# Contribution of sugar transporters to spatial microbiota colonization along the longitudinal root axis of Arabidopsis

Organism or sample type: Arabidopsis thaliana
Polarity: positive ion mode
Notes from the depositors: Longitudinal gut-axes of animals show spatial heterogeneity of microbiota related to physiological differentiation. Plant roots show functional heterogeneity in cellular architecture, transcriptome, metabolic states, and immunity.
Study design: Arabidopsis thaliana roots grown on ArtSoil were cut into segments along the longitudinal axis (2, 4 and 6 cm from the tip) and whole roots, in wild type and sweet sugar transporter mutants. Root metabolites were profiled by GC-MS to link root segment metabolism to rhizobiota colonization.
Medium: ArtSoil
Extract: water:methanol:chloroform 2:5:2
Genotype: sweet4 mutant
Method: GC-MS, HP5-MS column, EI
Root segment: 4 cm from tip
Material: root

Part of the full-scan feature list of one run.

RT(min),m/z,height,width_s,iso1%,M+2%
8.62,100.0,4.9e3,2,-,-
8.62,142.0,2.0e3,2,-,-
8.62,170.1,1.9e3,2,-,-
8.62,260.1,3.4e3,2,19,11
8.64,128.1,5.0e3,2,-,-
8.64,99.1,1.1e4,2,-,-
8.64,84.1,9.7e3,2,-,-
8.64,155.1,7.0e3,2,-,-
8.64,156.1,5.3e3,2,-,-
8.64,83.0,5.0e3,2,-,-
8.64,112.1,4.0e3,2,-,-
8.64,111.0,2.4e3,3,-,-
8.64,82.1,2.3e3,3,-,-
8.64,68.0,2.0e3,2,-,-
8.64,113.1,1.2e4,2,-,-
8.64,173.1,5.6e3,1,-,-
8.64,98.1,3.6e3,2,-,-
8.64,97.0,2.9e3,3,-,-
8.64,80.0,2.0e3,43,-,-
8.64,141.1,1.7e3,2,-,-
8.65,70.1,1.1e4,3,-,-
8.65,126.0,1.1e4,3,-,-
8.65,154.0,1.7e3,2,-,-
8.65,204.1,1.3e4,2,-,-
8.65,129.0,1.1e4,2,-,-
8.65,219.1,8.1e3,2,-,-
8.65,373.1,6.9e3,2,37,25
8.65,217.1,4.7e3,2,-,-
8.65,220.1,3.8e3,2,-,-
8.65,293.1,3.5e3,1,-,-
8.65,171.0,1.7e3,2,-,-
8.65,203.0,1.2e4,2,-,-
8.65,101.0,7.7e3,2,-,-
8.65,224.1,6.6e3,2,-,-
8.65,164.0,6.1e3,2,-,-
8.65,88.0,3.6e3,2,-,-
8.65,359.0,2.0e3,2,-,-
8.66,178.0,1.6e4,2,-,-
8.66,107.0,1.6e4,2,12,22
8.66,145.0,1.5e4,2,-,-
8.66,116.0,1.5e4,2,-,-
8.66,118.0,1.4e4,2,-,-
8.66,89.0,1.3e4,2,-,-
8.66,104.0,1.2e4,2,-,-
8.66,175.0,1.1e4,2,-,-
8.66,287.0,8.0e3,2,15,7
8.66,91.0,7.6e3,2,-,-
8.66,102.0,7.1e3,2,-,-
8.66,106.0,6.1e3,2,-,-
8.66,237.0,5.8e3,2,-,-
8.66,89.8,5.1e3,2,-,-
8.66,162.0,2.6e3,2,-,-
8.66,92.9,2.6e3,2,-,-
8.66,295.1,2.3e3,2,-,-
8.66,312.1,1.9e3,2,-,-
8.66,187.0,1.7e3,2,-,-
8.66,120.0,1.3e4,2,-,-
8.66,297.1,1.2e4,1,-,-
8.66,161.0,9.1e3,2,-,-
8.66,176.0,8.9e3,2,-,-
8.66,387.1,8.0e3,1,41,23
8.66,252.0,3.8e3,2,-,-
8.66,143.0,3.6e3,2,-,-
8.66,96.0,3.1e3,2,-,-
8.66,311.1,3.0e3,1,-,-
8.66,281.0,2.5e3,2,-,-
8.66,95.0,1.7e3,2,-,-
8.66,92.0,2.0e3,2,-,-
8.66,215.0,1.7e3,2,-,-
8.70,224.0,4.3e3,2,-,-
8.70,254.1,4.0e3,1,-,-
8.70,238.1,3.2e3,2,-,-
8.70,110.0,4.4e3,5,-,-
8.71,144.0,3.1e3,1,-,-
8.71,217.0,2.2e3,2,-,-
8.71,146.1,6.4e3,2,-,-
8.71,286.1,4.4e3,2,-,-
8.73,101.0,3.1e3,2,-,-
8.73,85.1,1.0e4,2,-,-
8.73,173.0,6.7e3,2,13,-
8.73,129.0,3.2e3,2,-,-
8.75,181.0,1.1e4,1,12,-
8.75,163.0,3.0e3,2,16,-
8.75,137.0,2.6e3,2,13,24
8.75,164.9,2.1e3,2,-,-
8.76,155.0,7.3e3,2,-,-
8.76,171.0,3.3e3,2,-,-
8.78,83.1,2.9e3,3,-,-
8.78,68.0,3.2e3,2,-,-
8.78,236.0,2.3e3,2,15,-
8.78,211.1,4.5e3,2,23,-
8.79,112.0,2.2e3,2,-,-
8.79,113.1,3.4e3,3,-,-
8.79,183.0,1.3e4,2,-,-
8.80,341.0,2.8e3,2,37,19
8.82,231.0,5.1e3,1,23,13
8.83,136.0,1.6e4,2,13,5
8.83,106.0,9.1e3,2,-,-
8.86,116.0,1.9e3,2,-,-
8.86,128.0,2.0e3,3,-,-
8.87,146.1,8.5e3,2,-,-
8.87,100.0,7.8e3,3,-,-
8.87,132.0,6.5e3,2,-,-
8.87,220.1,5.2e3,1,-,-
8.87,86.1,3.0e3,3,-,-
8.87,101.0,2.9e3,3,-,-
8.87,129.0,2.6e3,2,-,-
8.87,233.1,2.4e3,1,-,-
8.87,170.1,2.3e3,2,-,-
8.87,87.0,2.3e3,2,-,-
8.87,260.1,2.2e3,1,23,14
8.87,221.0,2.0e3,2,22,-
8.87,80.8,1.9e3,2,-,-
8.87,114.0,1.8e3,2,-,-
8.87,156.0,1.7e3,1,-,-
8.89,104.0,2.0e3,2,-,-
8.89,103.0,5.9e3,2,-,-
8.89,116.0,3.1e3,2,-,-
8.89,108.4,2.4e3,1,-,-
8.90,115.0,1.0e4,1,-,-
8.90,232.1,8.6e3,2,-,-
8.90,216.1,4.8e3,2,-,-
8.92,341.0,2.2e3,2,31,-
8.93,160.1,1.8e3,2,-,-
8.93,156.1,3.3e3,2,-,-
8.93,99.1,3.2e3,2,-,-
8.94,85.1,9.4e3,2,-,-
8.94,71.1,9.0e3,2,-,-
8.94,155.1,1.9e3,2,-,-
8.94,141.1,2.4e3,3,-,-
9.00,117.0,7.0e3,2,-,-
9.00,112.0,2.6e3,2,-,-
9.00,256.0,1.9e3,1,-,-
9.02,86.0,8.4e3,2,-,-
9.02,276.1,5.0e3,1,29,-
9.02,250.0,2.1e3,2,-,-
9.02,100.0,5.3e3,1,-,-
9.03,249.1,5.8e3,2,-,-
9.03,172.0,1.3e4,1,-,-
9.03,133.0,9.9e3,2,-,-
9.03,129.0,7.5e3,1,-,-
9.03,173.0,7.2e3,1,-,-
9.03,218.1,3.9e3,1,25,11
9.03,61.0,3.2e3,2,-,-
9.03,262.1,2.0e3,2,-,-
9.03,101.0,1.8e3,4,-,-
9.04,116.0,5.6e3,1,-,-
9.04,145.0,2.0e3,2,-,-
9.04,183.0,3.4e3,1,-,-
9.04,156.1,2.8e3,2,-,-
9.05,68.0,1.7e3,2,-,-
9.05,217.0,2.1e3,4,-,-
9.08,98.0,2.3e3,2,-,-
9.09,191.0,2.1e3,2,-,-
9.09,325.0,1.5e4,2,32,24
9.09,431.1,1.0e4,2,30,11
9.09,207.0,4.7e3,2,23,-
9.09,310.9,1.9e3,1,-,-
9.10,266.9,1.7e3,2,30,28
9.11,116.0,3.0e3,2,-,-
9.14,85.1,1.6e4,2,-,-
9.14,113.1,6.2e3,2,15,-
9.14,84.1,4.9e3,2,-,-
9.14,169.1,2.2e3,2,-,-
9.14,112.0,2.0e3,1,-,-
9.14,99.1,4.8e3,2,-,-
9.14,70.1,4.7e3,2,-,-
9.14,155.1,3.3e3,2,-,-
9.14,83.1,3.0e3,2,-,-
9.14,185.0,2.0e3,2,-,-
9.14,203.0,2.0e3,1,-,-
9.14,254.1,3.0e3,1,29,12
9.16,180.0,2.8e3,1,17,-
9.19,98.0,1.7e3,2,-,-
9.20,129.0,2.2e3,2,-,-
9.22,221.0,1.9e3,2,-,-
9.22,183.0,1.8e3,2,-,-
9.24,71.1,6.7e3,3,-,-
9.24,85.1,4.9e3,3,-,-
9.26,129.0,2.3e3,2,-,-
9.27,202.0,2.1e3,2,-,-
9.27,227.1,9.2e3,1,12,5
9.27,100.0,4.0e3,2,-,-
9.28,189.0,8.4e3,1,-,-
9.28,292.1,7.2e3,1,31,15
9.28,190.0,2.0e3,2,-,-
9.28,307.0,1.8e3,1,29,-
9.28,103.0,5.8e3,2,-,-
9.28,205.0,2.8e3,1,-,-
9.28,102.0,2.5e3,2,-,-
9.29,117.0,7.0e3,2,-,-
9.29,116.0,4.5e3,2,-,-
9.29,101.0,4.4e3,2,-,-
9.30,119.0,2.2e3,3,-,-
9.31,222.0,2.3e3,2,18,-
9.32,184.0,1.2e4,2,11,-
9.33,285.1,4.3e3,2,25,14
9.33,174.1,2.3e3,1,-,-
9.33,86.0,2.0e3,3,-,-
9.35,256.1,2.8e3,1,-,-
9.35,241.0,4.9e3,1,22,12
9.35,255.0,3.3e3,1,-,-
9.35,99.0,2.7e3,2,-,-
9.35,113.0,2.1e3,2,-,-
9.37,143.0,2.4e3,2,-,-
9.37,245.1,1.3e4,1,23,11
9.42,103.0,4.9e3,2,-,-
9.42,191.0,1.9e3,2,-,-
9.45,221.1,1.0e4,2,-,-
9.45,281.0,5.8e3,2,32,18
9.45,355.0,4.9e3,2,33,23
9.45,267.0,4.4e3,2,-,-
9.45,222.0,2.8e3,1,-,-
9.45,129.0,2.0e3,2,-,-
9.46,443.2,3.6e3,1,-,-
9.46,444.1,2.0e3,1,-,-
9.46,217.0,3.2e3,2,-,-
9.51,132.0,1.0e4,2,-,-
9.51,207.0,3.7e3,2,-,-
9.51,171.1,3.4e3,2,-,-
9.51,81.1,7.0e3,2,-,-
9.51,187.1,2.7e3,1,22,-
9.51,143.0,2.4e3,2,-,-
9.51,119.0,2.4e3,2,-,-
9.51,61.0,1.9e3,2,-,-
9.51,185.1,1.8e3,2,-,-
9.51,70.1,1.6e4,2,-,-
9.51,95.1,1.6e4,2,-,-
9.51,110.1,1.5e4,2,-,-
9.51,96.1,1.5e4,2,-,-
9.51,82.1,1.3e4,2,-,-
9.51,67.1,8.1e3,1,-,-
9.51,86.1,5.0e3,2,-,-
9.51,153.1,2.6e3,1,-,-
9.51,141.1,2.4e3,2,-,-
9.51,100.0,2.1e3,3,-,-
9.51,101.0,2.0e3,2,-,-
9.51,172.1,1.8e3,2,-,-
9.52,157.1,8.3e3,1,13,25
9.52,68.1,3.3e3,2,-,-
9.52,60.1,2.3e3,2,-,-
9.54,182.0,1.9e3,1,-,-
9.55,256.1,6.2e3,1,24,9
9.55,255.0,2.4e3,2,-,-
9.59,151.0,2.4e3,2,-,-
9.60,193.0,1.7e4,2,19,8
9.60,91.0,5.1e3,2,-,-
9.60,119.0,1.6e4,2,14,7
9.60,163.1,1.3e4,1,21,9
9.60,146.1,1.1e4,2,-,-
9.60,144.0,8.8e3,2,-,-
9.60,86.0,8.1e3,1,-,-
9.60,89.0,7.4e3,1,-,-
9.60,208.1,7.1e3,2,26,9
9.60,118.0,7.0e3,2,-,-
9.60,71.1,5.3e3,3,-,-
9.60,129.0,4.5e3,2,-,-
9.60,61.0,4.5e3,2,-,-
9.60,160.0,3.2e3,2,-,-
9.60,98.0,2.6e3,2,-,-
9.60,161.0,1.8e3,2,-,-
9.60,223.0,1.7e3,2,-,-
9.60,90.0,1.7e3,2,-,-
9.60,72.1,1.6e4,2,-,-
9.60,174.0,1.6e4,2,-,-
9.60,191.1,1.3e4,2,-,-
9.60,172.1,1.2e4,2,-,-
9.60,158.0,8.7e3,1,-,-
9.60,70.0,7.4e3,2,-,-
9.60,135.0,6.3e3,2,16,20
9.60,88.0,6.1e3,2,-,-
9.60,175.0,5.5e3,2,-,-
9.60,202.1,5.2e3,2,-,-
9.60,85.1,5.2e3,3,-,-
9.60,87.0,5.1e3,2,-,-
9.60,173.0,4.8e3,1,-,-
9.60,159.0,4.4e3,1,-,-
9.60,142.0,3.9e3,2,-,-
9.60,84.0,3.9e3,2,-,-
9.60,143.0,3.8e3,1,-,-
9.60,113.0,3.6e3,2,-,-
9.60,128.0,3.5e3,2,-,-
9.60,192.0,3.4e3,1,-,-
9.60,162.0,3.1e3,2,-,-
9.60,231.1,3.1e3,1,-,-
9.60,145.0,2.4e3,2,-,-
9.60,176.0,2.2e3,1,-,-
9.60,291.1,2.2e3,1,-,-
9.60,260.0,2.0e3,1,-,-
9.61,262.1,4.2e3,2,26,13
9.61,232.0,1.9e3,1,-,-
9.64,230.1,2.9e3,1,-,-
9.65,215.1,1.7e3,2,-,-
9.67,129.0,4.0e3,2,-,-
9.71,202.0,2.1e3,2,-,-
9.72,100.0,2.0e3,2,-,-
9.76,247.0,2.0e3,2,-,-
9.76,101.0,1.8e3,2,-,-
9.77,217.0,1.7e3,2,-,-
9.77,306.1,2.5e3,2,32,23
9.77,234.1,1.7e3,1,26,-
9.79,95.0,2.0e3,2,-,-
9.81,240.0,3.8e3,2,26,11
9.81,221.0,5.5e3,2,21,13
9.82,143.1,1.3e4,1,-,-
9.82,116.0,7.8e3,1,-,-
9.82,133.0,6.1e3,2,-,-
9.82,235.1,4.3e3,1,-,-
9.82,101.0,2.7e3,2,-,-
9.82,115.0,2.4e3,2,-,-
9.82,234.1,1.4e4,1,-,-
9.82,233.1,1.1e4,1,-,-
9.82,203.1,4.9e3,2,24,16
9.82,245.1,4.5e3,2,27,13
9.82,144.0,3.4e3,1,-,-
9.82,217.1,3.3e3,1,-,-
9.82,335.1,2.1e3,1,-,-
9.83,145.1,1.3e4,2,-,-
9.83,111.1,4.9e3,2,-,-
9.83,219.0,2.0e3,2,-,-
9.83,303.1,1.7e3,2,-,-
9.83,185.0,1.7e3,2,-,-
9.89,135.0,3.1e3,2,-,-
9.90,114.1,1.1e4,2,-,-
9.90,191.1,9.2e3,2,23,11
9.90,115.0,6.4e3,2,-,-
9.90,186.0,5.8e3,1,-,-
9.90,174.0,5.4e3,1,-,-
9.90,159.0,5.4e3,1,-,-
9.90,160.0,5.0e3,1,-,-
9.90,158.0,4.4e3,2,-,-
9.90,205.1,4.4e3,1,-,-
9.90,231.0,4.1e3,1,-,-
9.90,175.0,2.2e3,2,-,-
9.90,150.0,2.2e3,2,-,-
9.90,144.0,2.2e3,2,-,-
9.90,189.0,2.0e3,2,-,-
9.90,206.0,1.9e3,1,-,-
9.90,132.0,1.6e4,1,-,-
9.90,204.0,1.3e4,1,-,-
9.90,72.1,1.2e4,2,-,-
9.90,230.1,9.1e3,2,-,-
9.90,172.1,5.5e3,2,-,-
9.90,116.0,4.3e3,2,-,-
9.90,188.0,4.2e3,1,-,-
9.90,216.1,3.9e3,1,-,-
9.90,276.1,3.7e3,2,28,24
9.90,248.1,2.9e3,2,-,-
9.90,176.0,2.9e3,1,-,-
9.90,163.0,2.9e3,2,-,-
9.90,190.0,2.6e3,2,-,-
9.90,61.0,2.5e3,2,-,-
9.90,156.0,2.3e3,2,-,-
9.90,223.0,2.0e3,1,-,-
9.90,88.0,1.8e3,2,-,-
9.90,177.0,1.8e3,2,-,-
9.90,86.1,9.7e3,2,-,-
9.90,232.0,1.8e3,1,-,-
9.91,84.1,1.5e4,2,-,-
9.91,198.2,1.2e4,2,22,-
9.91,113.1,1.2e4,2,-,-
9.91,98.1,1.1e4,2,-,-
9.91,126.1,9.6e3,2,-,-
9.91,112.1,9.2e3,2,-,-
9.91,141.1,7.9e3,2,-,-
9.91,87.1,7.4e3,2,-,-
9.91,155.1,5.9e3,1,-,-
9.91,140.1,5.4e3,2,-,-
9.91,82.1,3.4e3,2,-,-
9.91,111.1,2.7e3,2,-,-
9.91,66.9,2.2e3,4,-,-
9.91,168.1,1.8e3,2,-,-
9.91,83.1,9.7e3,2,-,-
9.91,97.1,7.8e3,2,-,-
9.91,154.1,5.1e3,2,-,-
9.91,89.0,4.2e3,2,-,-
9.91,96.0,2.8e3,2,-,-
9.91,169.1,2.7e3,2,-,-
9.91,173.0,2.7e3,2,-,-
9.91,68.0,2.2e3,2,-,-
9.91,228.1,7.5e3,1,23,-
9.91,157.0,3.6e3,2,-,-
9.92,171.0,2.7e3,4,-,-
9.93,142.1,4.3e3,1,-,-
9.94,268.0,1.9e3,2,24,-
9.95,174.1,5.8e3,2,-,-
9.98,156.0,3.2e3,2,-,-
9.98,238.0,2.3e3,1,-,-
9.99,283.1,6.7e3,2,23,12
9.99,337.1,3.9e3,1,24,-
9.99,181.0,2.8e3,2,23,-
9.99,153.0,2.5e3,2,-,-
9.99,114.0,1.8e3,2,-,-
9.99,233.0,2.1e3,2,-,-
9.99,157.0,1.9e3,2,-,-
9.99,261.1,6.7e3,2,24,19
9.99,158.0,4.2e3,2,-,-
9.99,186.0,1.9e3,2,-,-
9.99,281.0,1.2e4,2,30,-
9.99,355.0,7.7e3,2,40,20
